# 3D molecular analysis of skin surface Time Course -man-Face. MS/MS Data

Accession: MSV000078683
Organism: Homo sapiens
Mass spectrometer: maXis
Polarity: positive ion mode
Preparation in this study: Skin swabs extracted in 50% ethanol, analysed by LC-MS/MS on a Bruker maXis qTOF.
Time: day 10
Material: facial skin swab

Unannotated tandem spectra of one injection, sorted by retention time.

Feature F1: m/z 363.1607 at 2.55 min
strong (>30%): 363.1633
medium (5-30%): 185.1673 311.8631 202.1131 216.1511 360.6729 361.1889 120.0851 86.0651 264.1313 205.1007 118.0956 325.1649 347.2813

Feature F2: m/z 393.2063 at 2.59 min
strong (>30%): 393.2089
medium (5-30%): 132.0989 185.1781 219.9099 242.1134 391.1881 166.0833 368.6832 186.0920 379.7560 112.0877 138.1087 230.1258 312.1866

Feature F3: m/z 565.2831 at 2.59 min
strong (>30%): 565.2825
medium (5-30%): 488.7608 562.6462 428.0661 333.1339 485.5847 217.0973 343.1397 533.2741 534.7366 315.1476 363.2120 213.1129 367.1218

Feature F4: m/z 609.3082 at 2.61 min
strong (>30%): 609.3079
medium (5-30%): 470.2131 402.1891 601.5649 606.5236 603.8907 605.5206 563.4771 427.1892 365.1413 528.6052 555.5352 578.8836 317.1681

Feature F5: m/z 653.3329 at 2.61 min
strong (>30%): 653.3354 421.1881 277.1321 542.9739
medium (5-30%): 543.2615 371.0600 207.0950 500.1164 269.1099 441.3026 563.2740 650.7967 346.1360 581.7939

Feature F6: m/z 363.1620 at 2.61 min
strong (>30%): 363.1632
medium (5-30%): 242.1257 250.9379 199.1445 144.1040 219.1607 252.1532 120.0785 242.0668 298.2132 205.1177 197.0715 301.1418 361.0001

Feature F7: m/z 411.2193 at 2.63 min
strong (>30%): 411.2202 356.1910
medium (5-30%): 409.2489 409.1241 284.1237 251.0981 349.1892 91.8842 351.0598 394.2341 120.0740 243.1364 210.1306 217.1061

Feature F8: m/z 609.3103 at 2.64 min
strong (>30%): 609.3077
medium (5-30%): 507.2096 503.7015 574.6345 607.5598 127.0581 523.2241 576.0380 164.9183 567.1779 504.5327 231.2866 395.2464 308.6973

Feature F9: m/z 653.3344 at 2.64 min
strong (>30%): 653.3358
medium (5-30%): 634.6156 306.8607 328.0639 651.5892 341.7253 188.7978 380.0972 651.7873 118.8408 249.1189 610.3200 632.3113 650.8324

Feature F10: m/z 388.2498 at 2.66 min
strong (>30%): 371.2260 386.2296 208.1448 215.1400 270.1756 324.8493 120.0765 306.6727 148.0952 269.1232 386.2648 128.1036 207.1354 384.1866

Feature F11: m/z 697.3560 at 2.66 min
strong (>30%): 697.3461 650.2236 690.2918 622.6845 675.0347 681.4984 120.0743 355.1253 683.1257 380.9477 552.2147 694.3556 172.1057 220.0723

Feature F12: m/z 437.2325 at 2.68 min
strong (>30%): 437.2339
medium (5-30%): 346.2289 429.8883 430.7512 213.1246 324.1358 313.1443 423.9501 239.0901 435.1979 132.0875 383.4379 129.1057 286.1369

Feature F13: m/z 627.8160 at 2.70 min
strong (>30%): 627.8215
medium (5-30%): 223.1327 253.0941 519.9468 570.2867 526.6166 625.2693 352.1644 143.1357 624.2744 624.3141 181.1136 378.2137 413.0504

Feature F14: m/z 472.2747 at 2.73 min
strong (>30%): 455.2493 245.0768 373.9795 467.0894 472.2700 464.8682 470.1972 453.8798
medium (5-30%): 441.8463 470.2504 416.7274 454.5033 468.4624 468.8805

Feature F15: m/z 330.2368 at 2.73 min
strong (>30%): 199.1414 185.1672 171.1498 231.1663 249.1566
medium (5-30%): 121.0817 168.1416 166.0858 205.0921 288.9785 121.1036 251.1397 179.1050 164.0351

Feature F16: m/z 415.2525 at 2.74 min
strong (>30%): 364.1950 239.0926 415.2480 412.8280 181.0574 392.1857 312.2006 353.2148 213.1622 412.4843 395.0960 189.1260 407.8690 174.0143

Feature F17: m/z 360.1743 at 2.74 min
strong (>30%): 360.1764
medium (5-30%): 185.1631 240.1662 206.1080 287.0667 294.1407 200.1222 304.0813 265.0280 336.7216 340.2111 173.0730 243.1364 295.1895

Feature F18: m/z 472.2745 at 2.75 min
strong (>30%): 455.2562 472.2681 456.2502
medium (5-30%): 468.4629 436.0007 326.2426 435.2530 468.6740 445.2587 470.6754 404.2236 459.2939 131.1194 431.0651

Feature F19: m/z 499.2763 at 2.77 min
strong (>30%): 499.2707 133.0861 497.2542 267.1514 497.3115 496.8994 471.5306 463.4319 454.7708 293.1040 496.0347 239.1496 367.2057 177.1043

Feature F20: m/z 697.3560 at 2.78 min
strong (>30%): 697.3658
medium (5-30%): 619.1235 647.7593 694.8012 567.7897 691.8717 694.7383 130.0663 615.8149 639.3778 123.0675 579.7318 669.3687 143.1238

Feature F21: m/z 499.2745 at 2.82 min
strong (>30%): 499.2769 497.2606 305.1625
medium (5-30%): 133.0843 282.0842 212.0130 129.0558 495.2723 192.0302 470.4634 307.1570 492.0000 375.1659 287.1478

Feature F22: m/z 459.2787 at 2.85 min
strong (>30%): 239.0866 240.0974 241.0920 134.0897 133.0821 445.1790 265.1544 263.1458 445.9058 371.2100 225.1592 188.1012 316.0989 457.2274

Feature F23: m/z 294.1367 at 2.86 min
strong (>30%): 294.1359 216.1208 234.1817 130.0777 174.0906 256.1482 267.1125
medium (5-30%): 249.0500 163.0604 237.2215 292.2019 289.1344 107.0835 257.1430

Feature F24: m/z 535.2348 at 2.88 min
strong (>30%): 535.2382
medium (5-30%): 529.6590 379.1631 498.9473 319.2206 445.7169 485.8484 491.5902 92.9903 526.4803 257.1102 459.2302 533.2608 217.1269

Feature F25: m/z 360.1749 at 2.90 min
strong (>30%): 360.1736
medium (5-30%): 231.1148 201.1268 203.1136 99.9623 287.1544 143.8438 302.1167 321.1006 210.1134 296.1924 324.1428 260.1198 323.1510

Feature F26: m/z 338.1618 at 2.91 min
strong (>30%): 338.1620
medium (5-30%): 177.0043 335.6525 120.0764 329.1825 336.1631 303.1346 166.0858 225.0874 336.2179 269.1753 156.0764 171.1122 279.0772

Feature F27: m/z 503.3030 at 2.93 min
strong (>30%): 503.3032 501.7627 500.2745 470.4633 347.8636 264.1570 159.0919 463.8516 211.1792 177.1116 468.5658 500.7530 148.8832 501.2556

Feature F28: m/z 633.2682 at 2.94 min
strong (>30%): 565.2813 566.2847
medium (5-30%): 567.2805 631.3445 587.2685 565.3589 627.4658 613.3474 258.0882 569.3300 526.5753 133.0869 629.5914 525.3160

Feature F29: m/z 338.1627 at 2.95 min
strong (>30%): 338.1611
medium (5-30%): 283.1783 122.0714 315.2357 240.1939 336.0535 133.0866 336.6521 335.1565 336.1586 126.1108 111.0449 120.0795 300.1306

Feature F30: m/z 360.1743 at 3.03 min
strong (>30%): 360.1745
medium (5-30%): 358.1711 167.0722 199.1698
weak (<5%): 117.0554 294.6870 239.0971 341.2287 195.1150 227.1776 347.1699 232.0651 120.0785 199.0658

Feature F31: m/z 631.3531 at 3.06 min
strong (>30%): 631.3536
medium (5-30%): 629.3294 594.1292 133.0879 543.3046 629.6417 384.2137 629.0121 548.8800 629.5068 239.1433 455.2504 622.3514 99.0470

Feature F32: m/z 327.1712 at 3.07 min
strong (>30%): 296.1581 281.1724 324.1392 226.1037 175.0845 230.1153 303.1307 325.6588 208.0956 280.9655 276.0464 186.0811 313.1156 304.1369

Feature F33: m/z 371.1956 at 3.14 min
strong (>30%): 349.1756 369.2208 245.0769 338.6565 173.1307 350.1878 250.0969 326.1490 121.0861 186.0865 346.6622 253.0548 137.1444 210.1163

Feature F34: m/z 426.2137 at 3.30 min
strong (>30%): 426.2142
weak (<5%): 177.1103 415.2296 202.1017 416.7193 207.0550 208.0961 133.0821 267.0537 296.1479 262.1232 419.2136 318.1650 123.1182

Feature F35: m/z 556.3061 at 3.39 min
strong (>30%): 556.3061 393.2053 261.1288 481.2582
medium (5-30%): 552.7799 553.2743 531.7700 437.2279 199.0947 349.1817 540.2780 133.0857 523.2751 243.1252

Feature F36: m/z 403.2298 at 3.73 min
strong (>30%): 403.2298
medium (5-30%): 400.2277 375.6980 124.0851 277.3275 147.0698 372.7719 200.9404 113.0674 387.1920 397.7231 146.0602 301.1003 373.1178

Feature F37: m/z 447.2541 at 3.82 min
strong (>30%): 447.2533
medium (5-30%): 424.2001 329.1898 344.0954 293.2098 202.0424 231.1112 273.2270 405.2172 445.2629 230.1470 291.1515 257.0121 221.1188

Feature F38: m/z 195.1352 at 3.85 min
strong (>30%): 193.1186 156.9579 195.1340 121.0643 124.0786 152.9543 135.0502 174.9898 174.9661 179.1051 123.0874

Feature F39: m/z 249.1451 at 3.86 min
strong (>30%): 249.1459
medium (5-30%): 247.1268 135.0547 138.9896 237.0948 207.1008 191.1102 115.0720 203.1046 177.0864 230.1771 179.0731 157.2073 245.1049

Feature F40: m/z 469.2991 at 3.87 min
strong (>30%): 467.2686 218.1014 381.1962 461.2108 453.2441 415.1971 173.1145 400.7736 410.7118 467.4897 297.0905 404.4236 422.8851 341.2141

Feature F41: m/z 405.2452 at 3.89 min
strong (>30%): 405.2452
medium (5-30%): 384.8538 395.2029 96.9919 217.1520 403.1977 124.1118 291.1769 213.1559 138.0269 160.1317 341.2473 347.4037 351.2650

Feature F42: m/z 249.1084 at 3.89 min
strong (>30%): 249.1053 247.1310 185.1429 203.0706 229.2149 191.1790 136.0511 240.0984 135.0547 236.9508 132.0486 109.0136 232.1834 233.1306

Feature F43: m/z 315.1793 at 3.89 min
strong (>30%): 315.1771
medium (5-30%): 313.1780 193.0742 298.0930 313.2095 248.9085 149.0679 268.2031 295.1725 211.1359 155.0636 258.1043 188.8142 296.1342

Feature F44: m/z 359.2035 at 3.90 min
strong (>30%): 359.2048
medium (5-30%): 181.0923 342.1892 80.9262 275.1739 186.8584 295.8535 273.9507 307.1189 256.2277 354.2556 194.0739 245.1112 300.0895

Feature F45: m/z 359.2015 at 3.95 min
strong (>30%): 359.2009
medium (5-30%): 185.0806 301.2040 318.1685 97.0251 346.7584 282.0508 135.1033 314.2224 329.1065 228.2005 188.0655 192.0606 249.1503

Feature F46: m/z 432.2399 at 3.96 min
strong (>30%): 432.2404 430.2152 356.0482 157.9918
medium (5-30%): 279.1436 371.2326 243.9999 399.2012 416.2399 397.2193 113.0061 151.1112 174.1201 149.0898

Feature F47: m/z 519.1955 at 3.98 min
strong (>30%): 519.1931
medium (5-30%): 517.5988 391.2130 320.2275 129.0966 511.5940 271.2070 433.9459 98.0217 238.1902 515.7756 303.1243 516.8701 195.0317

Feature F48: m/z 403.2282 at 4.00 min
strong (>30%): 403.2281
medium (5-30%): 359.1838 367.2059 382.6784 245.1462 184.1073 160.1331 225.0905 381.1265 401.2242 141.0859 214.1166 243.1118 400.2242

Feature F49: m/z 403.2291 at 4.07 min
strong (>30%): 403.2300
medium (5-30%): 401.1920 387.2070 99.0411 145.1021 112.0539 312.2569 160.9071 217.1589 335.2041 262.2295 365.2441 345.1925 384.2176

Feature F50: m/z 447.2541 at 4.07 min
strong (>30%): 447.2548
medium (5-30%): 291.1992 130.9348 309.2058 155.1057 194.1182 269.1328 347.1032 292.2153 156.0730 181.1324 153.0896 158.9690 409.3035

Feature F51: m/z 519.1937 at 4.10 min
strong (>30%): 519.1954
medium (5-30%): 510.5139 251.1587 497.5827 507.2678 305.2173 480.9817 517.4084 414.1271 500.2946 272.8942 289.1477 360.1875 442.1727

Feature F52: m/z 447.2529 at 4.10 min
strong (>30%): 447.2542
medium (5-30%): 169.0823 345.1906 401.2079 127.0850 260.7843 132.0874 271.1511 185.0763 220.0928 374.9077 292.1982 364.2026 205.1263

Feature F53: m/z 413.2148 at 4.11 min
strong (>30%): 413.2137 411.1914 410.8972 256.0906 411.2887 369.2030 116.0219 211.0722 364.2406 393.7995 247.1657 325.2437 161.0132 272.1648

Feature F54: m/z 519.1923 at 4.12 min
strong (>30%): 519.1936
medium (5-30%): 490.0157 312.2113 493.2681 121.0511 190.0826 95.0824 361.0873 462.2759 502.4741 517.1824 512.2560 363.2045 472.1705

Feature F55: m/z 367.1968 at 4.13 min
strong (>30%): 365.1969 238.1411 365.1331 349.0231 236.1244 277.2085 221.1039 299.8379 365.2362 235.1071 311.2063 181.1512 365.2269 243.1365

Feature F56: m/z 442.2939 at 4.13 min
strong (>30%): 301.1834 299.1765 440.1455 147.0965 416.1183 181.0414 341.2326 440.2331 175.1346 283.1517 305.1757 195.1151 268.8032 201.0760

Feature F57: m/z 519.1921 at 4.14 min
strong (>30%): 519.1916
medium (5-30%): 455.1861 477.1310 414.6621 517.1647 473.5251 163.0349 416.7154 507.4923 507.5416 307.1991 331.1499 335.1750 507.9946

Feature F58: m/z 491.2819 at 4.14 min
strong (>30%): 491.2824
medium (5-30%): 453.6595 267.1286 148.0491 362.1736 173.1281 414.1800 213.1109 156.0831 149.0947 447.2473 407.2447 351.2166 239.0696

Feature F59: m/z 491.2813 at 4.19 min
strong (>30%): 491.2823
medium (5-30%): 257.1239 131.0511 141.0528 140.0806 210.1194 392.0917 407.2219 111.0471 243.1243 97.0214 261.1448 315.7665 374.1648

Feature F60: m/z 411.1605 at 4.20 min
strong (>30%): 301.2201 125.9926 349.1927 168.1754 237.8128 193.8163 183.1095 372.3845 263.1459 142.9312 173.1020 362.1852 251.1275 405.0247

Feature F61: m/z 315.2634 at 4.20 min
strong (>30%): 212.2013 313.0597
medium (5-30%): 171.1332 185.7747 276.2419 161.1296 273.1807 185.8371 255.1659 261.1448 313.2499 149.0560 214.0817 221.1130

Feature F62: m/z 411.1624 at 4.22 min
strong (>30%): 411.1604
medium (5-30%): 306.9758 90.9764 325.6639 392.1110 236.0938 177.0917 281.1725 289.1816 295.1623 376.3311 359.6590 402.4408 261.1123

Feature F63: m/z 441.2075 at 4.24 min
strong (>30%): 441.2097
medium (5-30%): 439.0308 275.1277 115.0527 197.0770 439.2477 121.0882 236.0813 428.7495 125.0959 198.0869 258.1488 384.0807 324.8344

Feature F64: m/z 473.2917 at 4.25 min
strong (>30%): 471.1577
medium (5-30%): 239.8731 249.0810 236.0762 464.3659 109.0654 473.2980 359.1681 148.0583 229.1333 261.0284 471.2621 244.1179 409.2466

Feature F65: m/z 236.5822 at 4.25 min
strong (>30%): 147.1132 163.0742 214.0842 145.0181 197.0267 77.9267 195.1148 103.9512 152.9393 155.0857 220.2137 169.0925

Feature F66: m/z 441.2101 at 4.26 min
strong (>30%): 441.2086
medium (5-30%): 239.1216 399.3879 232.9147 131.0668 255.0977 143.0832 173.0939 421.2531 228.0951 121.0641 423.2819 367.2779 348.2498

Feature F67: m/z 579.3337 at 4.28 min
strong (>30%): 579.3325
medium (5-30%): 493.2811 518.6042 576.9841 463.2603 406.2186 516.2455 317.1646 576.2625 316.1516 245.0549 334.1554 192.1102 517.1458

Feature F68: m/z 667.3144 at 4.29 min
strong (>30%): 433.2033 217.1077 665.0858 261.1348 173.0779 649.3069
medium (5-30%): 411.1474 220.1017 478.2443 111.0617 234.1192 539.3348 603.7783 536.3254

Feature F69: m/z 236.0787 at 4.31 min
strong (>30%): 236.0781 159.0493 214.0786 217.1560 181.0575 163.0222
medium (5-30%): 113.0590 82.1104 142.0045 175.1161 197.0157 150.8471 174.0852 156.0714

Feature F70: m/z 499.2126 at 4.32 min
strong (>30%): 499.2112
medium (5-30%): 497.2409 340.1562 354.1244 407.1379 491.1486 294.0623 123.0542 271.0824 141.0645 479.3289 213.1100 273.1672 113.0125

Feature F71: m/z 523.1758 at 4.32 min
strong (>30%): 455.1863 456.1898 480.4843
medium (5-30%): 335.2114 494.1260 363.1476 520.6824 505.2960 120.0699 499.0179 521.3022 345.1297 521.2048 195.0317

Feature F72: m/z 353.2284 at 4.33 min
strong (>30%): 353.2291
medium (5-30%): 351.2067 242.0793 328.1768 300.1101 207.0492 310.1152 201.0562 235.2077 335.2260
weak (<5%): 117.0705 239.0814 277.2382 334.1773

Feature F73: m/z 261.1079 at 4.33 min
strong (>30%): 261.1080
medium (5-30%): 197.1163 259.0990 246.0562 210.1076 259.1350 203.1023 94.9330 202.1102 243.1613
weak (<5%): 92.0464

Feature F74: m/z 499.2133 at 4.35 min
strong (>30%): 499.2165
medium (5-30%): 319.2024 260.7426 147.0868 209.0818 263.1165 200.0387 470.4894 159.0719 449.7888 496.2074 226.9424 246.1186 361.1552

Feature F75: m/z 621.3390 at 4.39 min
strong (>30%): 618.0146 590.6851 600.6039 490.5356 226.9515 560.0573 602.9963 351.2127 618.7867 238.0919 616.3582 619.3165 166.0833 393.9694

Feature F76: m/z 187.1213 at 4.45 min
strong (>30%): 187.1180 127.0402
medium (5-30%): 185.0617 163.8058 169.0772 96.0904

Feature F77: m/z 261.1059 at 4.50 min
strong (>30%): 261.1054 259.0956
medium (5-30%): 228.1104 145.0210 194.0517 122.8556 237.9445 110.0029

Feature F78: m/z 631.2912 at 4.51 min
strong (>30%): 631.2946 261.1091 614.8422
medium (5-30%): 601.7263 110.0530 594.8087 166.0936 552.5559 607.8936 153.0872 197.0436 371.2519 259.1030 594.3234

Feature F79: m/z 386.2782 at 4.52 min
strong (>30%): 386.2808 305.1273 347.9719 327.3510 267.1289 155.1009 227.0597 251.1877 191.0389 90.0732 329.0421 277.2220 295.2584 383.1382

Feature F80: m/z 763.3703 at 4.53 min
strong (>30%): 763.3712 746.6274 761.3611 696.6341
medium (5-30%): 385.1315 727.4139 472.8935 502.2203 240.1203 250.0720 501.2356 436.2878 698.6528 183.1284

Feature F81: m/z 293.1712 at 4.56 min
strong (>30%): 293.1744
medium (5-30%): 235.1301 111.0805 123.0418 177.0863 183.0992 184.1044 180.1346 91.0599 136.9347 76.8727 135.1171 222.0637 181.1565

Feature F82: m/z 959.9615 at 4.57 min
strong (>30%): 919.2985 867.7999 470.8046 177.0837 129.0988 128.0517 958.1280 285.1310 396.2956 469.2770 626.0309 860.8485 215.0989 610.7576

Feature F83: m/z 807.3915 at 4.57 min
strong (>30%): 807.4036 608.3301 726.3610
medium (5-30%): 793.1808 577.3284 665.7635 375.2199 286.9958 657.3477 253.9420 245.1235 299.2039 385.1465 757.3344

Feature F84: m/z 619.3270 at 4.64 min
strong (>30%): 619.3303 457.2733
medium (5-30%): 571.7714 439.2445 616.7394 357.1989 277.1027 366.0895 570.9865 458.2769 375.0778 599.3046 616.3342 120.0896

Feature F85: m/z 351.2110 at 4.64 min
strong (>30%): 351.2140 349.1899
medium (5-30%): 317.1686 344.1214 312.1412 287.2054 328.1365 308.2573 296.8370 347.2070 296.1927 233.1826 239.0913 285.1885

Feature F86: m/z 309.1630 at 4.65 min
strong (>30%): 291.2110 122.0255 121.1104 249.1790 272.1619 303.1835 309.1658 119.1427 193.0607 239.0882 201.1609 238.0768 258.0471 238.2273

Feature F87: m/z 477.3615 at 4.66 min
strong (>30%): 250.1757 251.1753
medium (5-30%): 247.1253 444.6963 475.7404 201.0705 431.0695 275.1744 136.9582 459.2600 161.1573 434.6513 224.1092 457.2575

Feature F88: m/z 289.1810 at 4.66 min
strong (>30%): 271.1732 182.8429 248.1369 133.1028 189.1619 266.1441 280.1791 287.1884 215.1751 236.2194 269.1102 270.2542 121.0972 211.0812

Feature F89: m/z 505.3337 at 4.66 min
strong (>30%): 505.3286 248.2341 277.1855 347.2594 448.9708 503.7735 149.0583 271.1777 279.1805 139.0461 451.2467 468.2952 75.0893 213.1072

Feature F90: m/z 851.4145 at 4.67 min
strong (>30%): 851.4157 772.8875 636.7390 849.4190 735.3853 353.2264 667.3419 672.3488 830.2643 702.1975 205.1009 627.4368 563.9694 692.8516

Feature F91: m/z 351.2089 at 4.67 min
strong (>30%): 349.1954 293.1805 90.8911 307.1470 336.1854 206.9263 239.1159 101.0559 296.8541 329.1575 349.2886 203.0623 241.9309 162.1062
